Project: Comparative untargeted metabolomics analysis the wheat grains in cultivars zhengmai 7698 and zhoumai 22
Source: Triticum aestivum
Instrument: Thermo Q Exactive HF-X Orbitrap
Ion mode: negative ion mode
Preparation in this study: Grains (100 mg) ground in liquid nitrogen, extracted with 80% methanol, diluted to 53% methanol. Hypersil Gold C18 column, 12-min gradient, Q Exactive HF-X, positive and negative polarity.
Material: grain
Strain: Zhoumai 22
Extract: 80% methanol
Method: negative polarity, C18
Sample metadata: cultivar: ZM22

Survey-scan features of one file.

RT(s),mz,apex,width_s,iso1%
557,1288.8332,2.1e6,5,81
557,507.0648,1.7e6,6,-
557,507.4919,1.3e6,3,-
557,711.2354,9.6e6,5,26
557,915.1977,2.2e6,6,33
557,971.6106,2.1e6,4,57
557,1233.8391,1.9e6,11,68
558,779.2230,5.9e6,6,32
558,847.2098,3.9e6,5,32
558,983.1847,1.7e6,5,35
558,1098.5099,1.4e6,13,-
559,588.2533,7.0e6,5,26
559,656.2408,5.0e6,5,30
559,389.2464,3.1e6,5,23
559,724.2283,3.0e6,5,37
559,1030.5233,2.0e6,14,-
559,792.2161,1.9e6,5,-
559,860.2029,1.5e6,4,-
559,478.2939,6.4e6,5,28
559,130.9430,4.8e6,16,-
559,390.3013,2.1e6,5,-
559,339.2000,2.0e6,13,-
560,744.2934,3.5e6,6,44
560,812.2808,2.7e6,6,35
560,269.0455,2.1e6,5,-
561,676.3058,5.8e6,6,29
561,491.3224,4.6e6,5,23
561,239.2013,3.9e6,6,-
561,152.9947,2.9e6,8,-
561,948.2558,1.5e6,6,41
562,496.2681,5.5e6,6,29
562,466.2937,4.2e6,5,28
562,471.3114,3.3e6,5,31
562,569.2113,3.1e6,7,28
562,659.1807,2.5e6,6,24
562,880.2680,2.1e6,6,-
562,112.9704,1.9e6,11,-
562,727.1677,1.4e6,6,-
562,115.9195,9.2e6,16,-
562,297.2433,8.7e6,5,18
